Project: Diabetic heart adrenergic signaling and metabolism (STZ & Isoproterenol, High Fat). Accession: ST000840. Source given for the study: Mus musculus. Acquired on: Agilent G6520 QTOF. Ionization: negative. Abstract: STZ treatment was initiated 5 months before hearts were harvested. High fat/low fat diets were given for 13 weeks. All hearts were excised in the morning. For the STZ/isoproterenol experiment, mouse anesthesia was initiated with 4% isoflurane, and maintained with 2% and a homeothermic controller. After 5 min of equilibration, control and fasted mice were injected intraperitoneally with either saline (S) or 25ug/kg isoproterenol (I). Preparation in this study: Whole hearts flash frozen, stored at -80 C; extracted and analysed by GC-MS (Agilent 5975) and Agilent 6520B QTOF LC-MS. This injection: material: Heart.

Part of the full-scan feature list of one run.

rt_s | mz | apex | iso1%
1589 | 573.298 | 1.2e3 | -
1589 | 696.313 | 1.2e3 | -
1589 | 538.278 | 1.1e3 | -
1589 | 588.294 | 1.1e3 | -
1589 | 597.304 | 1.0e3 | -
1589 | 595.287 | 1.0e3 | -
1589 | 652.319 | 9.6e2 | -
1590 | 688.332 | 1.4e3 | -
1590 | 766.367 | 1.4e3 | -
1590 | 745.348 | 1.3e3 | -
1590 | 417.244 | 1.3e3 | -
1590 | 604.294 | 1.2e3 | -
1590 | 602.289 | 1.2e3 | -
1590 | 626.303 | 1.2e3 | -
1590 | 694.325 | 1.2e3 | -
1590 | 798.382 | 1.2e3 | -
1590 | 733.342 | 1.2e3 | -
1590 | 575.290 | 1.1e3 | -
1590 | 559.285 | 1.1e3 | -
1590 | 571.265 | 1.0e3 | -
1590 | 556.269 | 9.3e2 | -
1590 | 804.361 | 8.9e2 | -
1590 | 468.228 | 7.7e2 | -
1591 | 695.321 | 1.4e3 | -
1591 | 785.357 | 1.3e3 | 79
1591 | 726.331 | 1.3e3 | -
1591 | 624.328 | 1.2e3 | -
1591 | 722.334 | 1.2e3 | -
1591 | 835.409 | 1.1e3 | -
1591 | 720.340 | 1.1e3 | -
1591 | 599.309 | 1.1e3 | -
1591 | 628.298 | 1.0e3 | -
1591 | 420.224 | 9.7e2 | -
1591 | 828.386 | 8.6e2 | -
1592 | 747.345 | 1.3e3 | -
1592 | 795.371 | 1.3e3 | -
1592 | 642.303 | 1.2e3 | -
1592 | 632.303 | 1.2e3 | -
1592 | 724.329 | 1.2e3 | -
1592 | 797.372 | 1.2e3 | -
1592 | 347.075 | 1.1e3 | -
1592 | 855.406 | 1.1e3 | -
1592 | 627.296 | 1.1e3 | -
1592 | 759.342 | 1.1e3 | -
1592 | 822.364 | 1.0e3 | -
1592 | 392.219 | 1.0e3 | -
1592 | 594.304 | 9.8e2 | -
1592 | 843.394 | 8.5e2 | -
1592 | 800.390 | 8.5e2 | -
1592 | 826.378 | 7.0e2 | -
1593 | 730.343 | 1.4e3 | -
1593 | 719.339 | 1.4e3 | -
1593 | 773.361 | 1.4e3 | -
1593 | 857.381 | 1.4e3 | -
1593 | 772.352 | 1.4e3 | -
1593 | 718.345 | 1.3e3 | -
1593 | 752.335 | 1.3e3 | -
1593 | 601.297 | 1.3e3 | -
1593 | 706.342 | 1.2e3 | -
1593 | 832.372 | 1.2e3 | -
1593 | 550.103 | 1.1e3 | -
1593 | 784.362 | 1.1e3 | -
1593 | 841.372 | 1.1e3 | 66
1593 | 548.104 | 1.1e3 | -
1593 | 758.354 | 1.1e3 | -
1593 | 670.317 | 1.1e3 | -
1593 | 559.301 | 1.0e3 | -
1593 | 851.389 | 1.0e3 | -
1593 | 780.360 | 9.9e2 | -
1593 | 800.376 | 9.6e2 | -
1593 | 614.281 | 9.0e2 | -
1593 | 905.394 | 8.2e2 | -
1593 | 892.404 | 8.1e2 | -
1594 | 532.288 | 1.4e3 | -
1594 | 748.327 | 1.3e3 | -
1594 | 813.373 | 1.3e3 | 81
1594 | 829.373 | 1.3e3 | -
1594 | 747.335 | 1.2e3 | -
1594 | 732.350 | 1.2e3 | -
1594 | 253.006 | 1.2e3 | -
1594 | 776.343 | 1.2e3 | -
1594 | 805.337 | 1.2e3 | -
1594 | 831.366 | 1.2e3 | -
1594 | 802.352 | 1.1e3 | -
1594 | 881.391 | 1.1e3 | -
1594 | 863.387 | 1.1e3 | 74
1594 | 859.377 | 1.1e3 | -
1594 | 527.263 | 1.0e3 | -
1594 | 734.329 | 1.0e3 | -
1594 | 852.394 | 8.8e2 | -
1594 | 947.417 | 8.3e2 | -
1594 | 913.420 | 7.2e2 | -
1595 | 873.411 | 1.4e3 | -
1595 | 799.385 | 1.3e3 | -
1595 | 752.346 | 1.3e3 | -
1595 | 516.276 | 1.3e3 | -
1595 | 680.325 | 1.3e3 | -
1595 | 777.344 | 1.2e3 | -
1595 | 846.384 | 1.2e3 | -
1595 | 848.379 | 1.1e3 | -
